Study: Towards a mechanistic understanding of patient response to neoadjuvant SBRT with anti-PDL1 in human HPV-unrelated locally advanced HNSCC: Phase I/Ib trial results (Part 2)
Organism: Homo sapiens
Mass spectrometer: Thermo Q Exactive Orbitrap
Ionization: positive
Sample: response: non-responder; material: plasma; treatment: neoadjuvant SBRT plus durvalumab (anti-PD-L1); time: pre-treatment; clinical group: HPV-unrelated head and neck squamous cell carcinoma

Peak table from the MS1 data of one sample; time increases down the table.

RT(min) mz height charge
1.83 213.983 1.9e5 -
1.83 312.216 1.4e5 -
1.83 228.007 1.3e5 -
1.83 98.014 1.3e5 -
1.83 172.975 1.2e5 -
1.83 452.248 1.1e5 -
1.83 182.022 9.6e4 -
1.83 177.102 8.9e4 -
1.83 177.952 8.9e4 -
1.83 344.014 8.0e4 -
1.83 190.979 7.7e4 -
1.83 171.959 7.7e4 -
1.83 367.991 7.1e4 -
1.83 165.983 6.4e4 -
1.83 237.020 6.4e4 -
1.83 89.008 6.0e4 -
1.83 383.982 6.0e4 -
1.83 195.123 5.3e4 -
1.83 280.162 5.2e4 -
1.83 168.999 5.2e4 -
1.83 185.007 5.1e4 -
1.83 349.007 5.1e4 -
1.83 97.514 4.8e4 -
1.83 178.949 4.8e4 -
1.83 132.957 3.8e4 -
1.83 189.087 3.6e4 -
1.84 91.006 3.3e5 -
1.84 198.017 3.3e5 -
1.84 153.993 3.2e5 -
1.84 74.096 2.2e5 -
1.84 227.010 2.0e5 -
1.84 269.042 1.9e5 -
1.84 110.522 1.9e5 -
1.84 153.138 1.8e5 -
1.84 181.988 1.7e5 -
1.84 718.280 1.7e5 2
1.84 178.991 1.7e5 -
1.84 270.040 1.6e5 -
1.84 139.018 1.5e5 -
1.84 200.012 1.5e5 -
1.84 69.045 1.5e5 -
1.84 176.953 1.4e5 -
1.84 88.112 1.4e5 -
1.84 347.012 1.3e5 -
1.84 267.042 1.1e5 -
1.84 123.040 1.1e5 -
1.84 251.185 9.9e4 -
1.84 150.996 9.5e4 -
1.84 113.071 9.5e4 -
1.84 219.976 9.4e4 -
1.84 224.011 8.8e4 -
1.84 560.306 8.8e4 -
1.84 108.023 8.7e4 -
1.84 98.961 8.7e4 -
1.84 144.957 8.6e4 -
1.84 175.034 8.3e4 -
1.84 133.530 8.1e4 -
1.84 116.524 8.0e4 -
1.84 271.238 7.7e4 -
1.84 182.012 7.2e4 -
1.84 142.991 7.2e4 -
1.84 271.038 7.1e4 -
1.84 186.986 7.0e4 -
1.84 122.547 6.8e4 -
1.84 195.020 6.3e4 -
1.84 125.071 6.1e4 -
1.84 132.102 5.9e4 -
1.84 85.067 5.8e4 -
1.84 116.107 5.5e4 -
1.84 164.067 5.4e4 -
1.84 158.154 5.3e4 -
1.84 224.988 5.2e4 -
1.84 192.022 5.1e4 -
1.84 136.112 4.8e4 -
1.84 149.988 4.5e4 -
1.84 69.994 4.5e4 -
1.84 212.986 4.3e4 -
1.84 139.075 4.0e4 -
1.84 342.015 3.6e4 -
1.84 182.962 3.5e4 -
1.84 226.012 2.9e5 -
1.84 217.979 2.8e5 -
1.84 196.017 2.7e5 -
1.84 202.216 1.9e5 -
1.84 89.507 1.9e5 -
1.84 200.070 1.9e5 -
1.84 132.035 1.8e5 -
1.84 91.504 1.7e5 -
1.84 218.978 1.5e5 -
1.84 206.081 1.5e5 -
1.84 109.022 1.5e5 -
1.84 150.128 1.3e5 -
1.84 86.096 1.2e5 -
1.84 160.984 1.2e5 -
1.84 135.117 1.0e5 -
1.84 124.956 8.7e4 -
1.84 227.175 8.1e4 -
1.84 95.085 8.0e4 -
1.84 86.060 7.6e4 -
1.84 188.978 7.5e4 -
1.84 207.174 7.2e4 -
1.84 155.994 6.5e4 -
1.84 72.081 6.1e4 -
1.84 302.019 5.8e4 -
1.84 194.117 5.8e4 -
1.84 109.101 5.3e4 -
1.84 89.068 4.8e4 -
1.84 153.127 4.5e4 -
1.84 143.959 4.5e4 -
1.84 101.060 4.0e4 -
1.85 524.305 1.9e5 -
1.85 81.070 1.5e5 -
1.85 215.128 1.4e5 -
1.85 130.522 1.2e5 -
1.85 350.232 1.0e5 -
1.85 262.237 9.1e4 -
1.85 476.191 7.6e4 -
1.85 195.138 7.5e4 -
1.85 165.091 7.2e4 -
1.85 219.174 1.5e5 -
1.85 255.120 1.2e5 -
1.85 233.138 1.1e5 -
1.85 362.217 8.2e4 -
1.85 358.258 8.0e4 -
1.85 229.143 6.7e4 -
1.85 295.226 5.8e4 -
1.85 185.165 4.8e4 -
1.86 334.185 1.1e5 -
1.87 479.189 9.4e4 3
1.87 209.013 9.1e4 -
1.87 521.343 8.6e4 -
1.87 209.117 3.4e4 -
1.87 199.169 1.8e5 -
1.87 629.400 1.8e5 1
1.87 208.015 1.1e5 -
1.87 223.169 9.2e4 -
1.87 85.067 9.0e4 -
1.87 490.207 7.7e4 -
1.87 586.235 6.0e4 -
1.87 210.221 5.3e4 -
1.87 253.227 4.4e4 -
1.88 89.507 1.6e5 -
1.88 102.066 1.2e5 -
1.88 127.112 1.2e5 -
1.88 589.234 9.2e4 -
1.88 103.086 7.1e4 -
1.88 133.033 6.2e4 -
1.88 432.310 6.1e4 -
1.88 227.164 6.0e4 -
1.88 479.333 5.2e4 -
1.88 534.295 4.9e4 -
1.88 340.248 1.3e5 -
1.88 124.999 9.7e4 -
1.88 588.236 9.5e4 -
1.88 590.232 8.8e4 -
1.88 450.321 7.0e4 -
1.88 136.062 5.8e4 -
1.88 108.067 5.7e4 -
1.88 382.271 4.9e4 -
1.88 151.112 4.8e4 -
1.88 226.216 4.7e4 -
1.88 288.159 3.6e4 -
1.88 612.372 3.5e4 -
1.89 176.070 1.8e5 -
1.89 140.991 1.2e5 -
1.89 643.379 1.1e5 -
1.89 309.226 9.4e4 -
1.89 706.335 8.9e4 -
1.89 212.164 8.7e4 -
1.89 145.122 7.9e4 -
1.89 523.299 7.9e4 2
1.89 128.107 7.8e4 -
1.89 307.149 7.5e4 -
1.89 122.096 7.0e4 -
1.89 247.166 7.0e4 -
1.89 130.065 6.7e4 -
1.89 194.154 6.5e4 -
1.89 400.764 6.3e4 -
1.89 368.020 6.0e4 -
1.89 327.992 5.7e4 -
1.89 354.285 4.9e4 -
1.89 139.112 4.6e4 -
1.89 316.660 4.2e4 -
1.89 221.153 3.9e4 -
1.89 182.961 3.6e4 -
1.89 500.350 3.5e4 -
1.89 217.107 3.4e4 -
1.89 100.112 2.7e4 -
1.89 626.353 3.3e5 1
1.89 81.045 2.5e5 -
1.89 318.657 1.9e5 2
1.89 330.263 1.6e5 -
1.89 456.330 1.3e5 -
1.89 89.059 1.2e5 -
1.89 306.152 1.2e5 -
1.89 546.354 1.1e5 1
1.89 295.648 9.1e4 -
1.89 812.671 8.5e4 -
1.89 164.136 8.0e4 -
1.89 86.096 7.8e4 -
1.89 142.123 7.4e4 -
1.89 104.105 7.2e4 -
1.89 85.077 7.1e4 -
1.89 104.107 6.8e4 -
1.89 591.233 5.9e4 -
1.89 230.175 5.5e4 -
1.89 841.341 5.5e4 -
1.89 794.605 5.3e4 -
1.89 690.561 4.7e4 -
1.89 237.872 4.0e4 -
1.89 799.668 3.5e4 -
1.89 725.556 2.9e4 -
1.89 179.107 2.9e4 -
1.89 299.140 2.8e4 -
1.89 242.034 2.8e4 -
1.90 524.299 2.5e5 2
1.90 813.683 2.2e5 1
1.90 107.070 2.1e5 -
1.90 701.558 2.0e5 1
1.90 219.101 1.9e5 -
1.90 185.114 1.6e5 -
1.90 186.131 1.5e5 -
1.90 112.520 1.5e5 -
1.90 191.106 1.4e5 -
1.90 95.060 1.4e5 -
1.90 729.590 1.1e5 -
1.90 259.094 1.1e5 -
1.90 334.058 1.0e5 -
1.90 562.248 9.8e4 -
1.90 732.553 9.2e4 1
1.90 787.665 8.9e4 -
1.90 386.289 7.7e4 -
1.90 132.055 7.3e4 -
1.90 130.086 7.2e4 -
1.90 401.264 6.1e4 2
1.90 282.169 5.7e4 -
1.90 180.159 5.1e4 -
1.90 502.348 3.9e4 -
1.90 85.087 3.7e4 -
1.90 686.567 3.4e4 -
1.90 92.037 3.3e4 -
1.90 620.392 3.1e4 -
1.90 656.416 2.7e4 -
1.90 783.572 2.6e5 -
1.90 520.340 2.6e5 -
1.90 731.605 2.4e5 -
1.90 785.588 2.3e5 -
1.90 207.017 2.2e5 -
1.90 318.300 1.6e5 -
1.90 380.255 1.5e5 -
1.90 809.587 1.5e5 -
1.90 785.651 1.5e5 -
1.90 482.324 1.3e5 -
1.90 302.214 1.3e5 -
1.90 675.543 1.1e5 1
1.90 211.169 9.6e4 -
1.90 285.289 9.6e4 -
1.90 598.264 9.5e4 -
1.90 131.962 8.9e4 -
1.90 271.274 8.3e4 -
1.90 71.072 5.1e4 -
1.90 163.075 4.5e4 -
1.90 746.604 4.4e4 -
1.90 647.512 4.4e4 -
1.90 123.117 3.6e4 -
1.90 744.588 3.3e4 -
1.91 205.122 3.3e5 -
1.91 159.117 8.9e4 -
1.91 756.553 7.4e4 -
1.91 115.077 5.9e4 -
1.91 757.621 5.4e4 -
1.91 733.612 4.7e4 -
1.91 115.073 3.6e4 -
1.91 98.984 1.4e5 -
1.91 140.011 1.3e5 -
1.91 178.086 1.2e5 -
1.91 458.347 8.5e4 -
1.91 272.258 8.3e4 -
1.91 155.047 8.2e4 -
1.91 646.415 4.8e4 -
1.92 183.078 3.4e5 -
1.92 788.671 3.9e4 -
1.92 90.507 3.1e5 -
1.92 368.279 1.9e5 -
1.92 190.086 1.9e5 -
1.92 200.164 6.7e4 -
1.92 257.226 6.2e4 -
1.92 125.530 5.4e4 -
1.92 106.957 5.0e4 -
1.92 89.068 4.8e4 -
1.92 83.085 3.7e4 -
1.92 213.141 3.2e4 -
1.92 537.306 2.4e4 -
1.93 121.966 1.1e5 -
1.93 288.640 3.7e4 -
1.94 244.190 2.9e5 -
1.94 251.127 1.8e5 -
1.94 255.206 1.6e5 -
1.94 347.221 1.1e5 -
1.94 209.117 1.0e5 -
1.94 290.140 8.5e4 -
1.94 558.290 6.9e4 -
1.94 289.640 6.4e4 -
1.94 717.590 6.0e4 -
1.94 534.315 4.3e4 -
1.94 408.247 3.7e4 -
1.94 172.152 3.6e4 -
1.94 544.337 3.2e5 1
1.94 734.568 9.2e4 1
1.94 462.196 8.5e4 -
1.94 214.253 6.7e4 -
1.94 310.154 6.1e4 -
1.94 277.200 2.9e4 -
1.94 809.651 2.6e4 -
1.94 195.088 2.5e4 -
1.95 358.295 1.7e5 -
1.95 811.667 1.6e5 -
1.95 705.581 1.4e5 -
1.95 689.558 1.3e5 -
1.95 732.608 8.6e4 -
1.95 450.320 6.6e4 -
1.95 834.599 5.6e4 -
1.95 772.584 4.9e4 -
1.95 352.291 4.2e4 -
1.95 837.619 2.6e4 -
1.95 796.619 2.5e4 -
1.95 810.600 2.5e5 1
1.95 808.583 2.5e5 -
1.95 370.295 2.4e5 1
1.95 158.998 2.4e5 -
1.95 343.285 1.4e5 2
1.95 759.634 8.2e4 1
1.95 407.747 3.8e4 -
1.95 227.200 3.6e4 -
1.95 338.341 3.4e4 -
1.95 83.039 3.2e4 -
1.95 792.589 2.9e4 -
1.95 290.639 2.5e4 -
1.95 133.960 2.5e4 -
1.95 254.247 2.3e4 -
1.95 183.149 2.3e4 -
1.96 807.572 1.8e5 -
1.96 160.996 1.1e5 -
1.96 768.589 7.1e4 1
1.96 730.593 4.9e4 -
1.96 832.583 4.8e4 -
1.96 213.196 4.7e4 -
1.96 757.556 4.4e4 -
1.96 169.122 4.0e4 -
1.96 83.123 3.1e4 -
1.96 186.009 3.0e4 -
1.96 184.068 2.9e4 -
1.96 302.305 1.0e5 -
1.96 113.517 4.2e4 -
1.96 357.301 2.7e4 -
1.96 835.601 2.6e4 -
1.96 768.554 2.3e4 -
1.96 83.077 2.1e4 -
1.96 179.143 2.0e4 -
1.96 540.367 2.0e4 -
1.97 400.196 9.5e4 -
1.97 725.556 4.8e4 -
1.97 558.260 3.5e4 -
1.97 343.295 2.5e5 -
1.97 241.107 8.5e4 -
1.97 214.180 7.8e4 -
1.97 510.355 5.8e4 -
1.97 524.248 4.6e4 -
1.97 716.522 4.1e4 -
1.97 240.232 3.8e4 -
1.97 342.278 2.2e4 -
1.97 352.792 2.1e4 -
1.98 300.289 7.2e4 -
1.98 422.325 5.1e4 -
1.98 446.238 3.3e4 -
1.99 304.299 3.2e5 1
1.99 480.344 2.3e5 1
1.99 372.310 2.0e5 -
1.99 227.164 5.7e4 -
1.99 365.159 4.7e4 -
1.99 209.153 4.7e4 -
2.00 258.279 6.6e4 -
2.00 398.326 5.7e4 -
2.00 448.341 5.8e4 -
2.00 448.305 4.5e4 -
2.00 277.127 2.7e4 -
2.00 313.236 2.4e4 -
2.00 770.604 2.1e4 -
2.00 144.838 1.5e4 -
2.01 272.258 1.0e5 -
2.01 256.299 9.9e4 -
2.01 548.370 5.3e4 -
2.01 298.346 3.8e4 -
2.01 796.619 2.3e4 1
2.01 440.276 1.7e4 -
2.01 773.652 1.6e4 -
2.01 219.976 1.5e4 -
2.01 225.195 1.3e4 -
2.01 235.913 1.2e4 -
2.01 82.998 1.2e4 -
